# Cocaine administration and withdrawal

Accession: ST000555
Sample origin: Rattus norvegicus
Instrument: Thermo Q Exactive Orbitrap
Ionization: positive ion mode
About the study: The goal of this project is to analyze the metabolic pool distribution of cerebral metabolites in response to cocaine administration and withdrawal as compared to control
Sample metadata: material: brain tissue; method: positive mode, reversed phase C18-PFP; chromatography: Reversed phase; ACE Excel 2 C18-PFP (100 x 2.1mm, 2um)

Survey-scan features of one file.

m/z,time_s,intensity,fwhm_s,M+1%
946.7,251,4.4e4,4,-
936.1,251,3.9e4,5,-
939.6,251,1.1e5,3,38
940.5,251,4.9e4,4,74
294.3,251,4.6e4,3,-
887.2,251,3.0e4,3,-
945.8,251,2.8e4,6,-
709.5,252,1.0e5,2,34
286.2,252,8.9e4,3,-
480.8,252,6.8e4,2,-
473.3,252,6.1e4,3,46
287.3,252,4.7e4,3,-
883.0,252,4.0e4,4,65
935.0,252,3.8e4,3,-
953.1,252,3.8e4,3,-
968.0,252,3.5e4,2,-
956.4,252,3.4e4,2,-
701.1,252,3.4e4,3,39
880.2,252,3.0e4,3,-
821.4,252,2.8e4,7,-
864.4,252,8.5e4,3,-
462.1,252,4.4e4,3,26
467.7,252,3.7e4,3,-
479.8,252,3.1e4,3,-
285.2,252,3.1e4,7,-
970.3,252,3.0e4,7,-
937.5,253,8.4e4,3,92
953.9,253,5.2e4,3,-
731.2,253,6.0e4,3,74
949.7,253,4.6e4,5,94
391.1,253,3.4e4,3,-
932.1,253,9.7e4,3,-
495.5,253,7.1e4,2,-
476.6,253,4.7e4,2,42
489.1,253,3.5e4,2,-
868.5,253,3.4e4,10,-
759.0,254,3.2e4,4,-
510.1,255,8.0e4,2,-
502.9,255,6.7e4,4,53
491.4,255,6.0e4,3,-
753.3,255,4.2e4,2,-
497.1,255,5.3e4,3,-
994.0,255,3.6e4,4,-
179.2,255,2.9e4,19,-
971.5,256,8.6e4,1,-
974.1,256,1.0e5,3,-
984.2,256,1.0e5,3,64
524.8,256,7.8e4,2,26
993.3,256,6.2e4,4,-
517.4,256,6.0e4,3,-
775.7,256,5.9e4,2,68
511.7,256,5.0e4,3,-
518.3,256,4.6e4,2,-
506.5,256,3.8e4,5,27
505.7,256,3.0e4,3,-
329.2,256,2.7e4,7,-
988.2,257,9.1e4,2,46
307.2,257,6.8e4,2,27
983.9,257,4.9e4,3,-
992.2,257,4.6e4,2,-
976.3,257,3.6e4,3,-
323.5,257,2.9e4,4,-
268.5,257,2.7e4,3,-
952.7,257,5.7e4,2,-
897.0,257,3.0e4,4,-
539.4,257,8.2e4,2,29
526.4,257,6.7e4,2,27
520.9,257,5.7e4,2,-
995.9,257,4.1e4,4,-
532.3,258,4.9e4,3,-
533.1,258,3.4e4,3,-
541.2,258,6.7e4,2,32
547.3,258,4.2e4,4,56
394.3,258,3.7e4,2,-
820.1,258,2.9e4,3,-
380.4,258,2.8e4,2,-
554.2,259,9.2e4,2,-
546.8,259,8.7e4,3,42
899.7,259,5.2e4,3,-
535.1,259,5.1e4,3,26
864.9,259,4.7e4,3,42
329.5,259,3.0e4,8,-
200.9,259,7.9e4,40,-
932.8,259,4.9e4,4,-
906.5,259,4.9e4,4,-
949.1,259,2.8e4,1,-
948.2,259,2.8e4,6,-
954.4,260,6.0e4,3,-
957.8,260,2.7e4,3,-
555.8,260,8.0e4,3,-
561.5,260,7.8e4,2,41
569.0,260,7.6e4,2,-
550.1,260,5.6e4,3,16
835.8,260,4.4e4,3,-
778.8,260,4.1e4,3,-
117.3,260,3.9e4,16,-
233.2,260,3.9e4,12,-
228.1,260,3.2e4,5,-
204.9,260,1.1e5,19,-
842.9,260,4.5e4,3,-
870.2,260,3.9e4,3,-
895.0,260,3.9e4,3,-
945.3,260,3.7e4,2,-
934.2,260,3.4e4,1,-
583.4,261,7.4e4,1,36
812.6,261,4.3e4,3,-
565.0,261,4.3e4,3,-
994.0,261,4.1e4,3,-
231.0,261,3.9e4,3,-
268.9,261,2.7e4,7,-
576.1,261,7.2e4,2,60
242.0,261,7.2e4,3,-
570.3,261,5.6e4,1,-
987.9,261,5.3e4,3,-
872.2,261,5.1e4,1,-
923.9,261,4.1e4,5,-
564.5,261,3.1e4,3,-
863.7,261,3.0e4,4,-
957.1,261,2.7e4,4,-
976.9,262,9.2e4,3,-
915.3,262,9.1e4,2,61
914.3,262,8.6e4,3,-
927.4,262,6.9e4,3,-
597.9,262,6.1e4,3,-
982.8,262,6.0e4,4,-
834.8,262,5.9e4,3,-
937.7,262,3.8e4,2,66
452.2,262,3.7e4,3,-
997.0,262,3.6e4,1,-
990.4,262,3.4e4,2,-
86.6,262,2.8e4,3,-
780.9,262,2.7e4,3,-
596.6,262,1.2e5,3,-
982.3,262,1.1e5,3,-
922.3,262,9.9e4,2,-
986.6,262,7.1e4,3,84
585.1,262,6.9e4,3,-
930.1,262,6.8e4,3,69
590.8,262,6.4e4,2,51
929.2,262,4.4e4,4,-
991.5,262,3.7e4,6,-
934.7,262,3.3e4,2,-
751.3,262,3.0e4,3,-
959.1,263,6.8e4,3,-
929.4,263,4.8e4,3,91
579.2,263,4.7e4,3,-
854.8,263,4.1e4,2,-
935.5,263,4.1e4,4,-
917.0,263,4.1e4,4,-
944.6,263,3.5e4,6,-
598.5,263,3.3e4,2,-
919.9,263,7.3e4,3,-
938.3,263,5.9e4,3,-
997.7,263,5.7e4,3,36
605.5,263,5.6e4,3,48
838.6,263,5.3e4,2,-
330.0,263,4.0e4,4,-
907.6,263,3.2e4,2,-
759.7,263,3.0e4,3,-
611.4,263,9.3e4,3,-
599.8,263,4.7e4,2,47
463.0,263,4.4e4,2,-
612.8,263,4.2e4,3,-
454.4,263,4.2e4,5,42
594.1,263,4.0e4,3,-
991.0,263,2.9e4,3,-
206.9,264,5.5e4,21,-
474.0,264,5.2e4,2,-
627.5,264,5.1e4,2,-
475.4,264,5.0e4,3,50
851.6,264,4.9e4,5,-
461.0,264,3.3e4,3,-
988.9,265,6.9e4,6,-
983.1,265,5.0e4,3,-
175.0,265,4.9e4,47,-
984.6,265,3.9e4,2,-
626.6,265,3.9e4,2,-
471.8,265,3.0e4,5,-
976.5,265,8.4e4,3,63
485.0,265,8.3e4,2,-
984.1,265,7.0e4,5,-
971.1,265,6.5e4,3,73
981.7,265,6.0e4,3,-
486.3,265,5.4e4,3,-
642.4,265,4.7e4,3,-
487.5,266,3.4e4,2,-
640.8,266,5.7e4,3,-
497.2,266,4.6e4,3,-
643.7,266,3.0e4,3,-
655.3,266,7.2e4,2,-
946.1,266,6.4e4,2,-
290.2,266,5.6e4,3,-
983.8,266,4.3e4,5,-
951.9,266,3.8e4,3,75
843.0,266,3.5e4,2,-
289.2,266,3.5e4,3,-
953.8,266,3.3e4,4,-
960.4,266,3.2e4,4,-
291.2,266,2.7e4,4,-
985.1,267,6.7e4,3,-
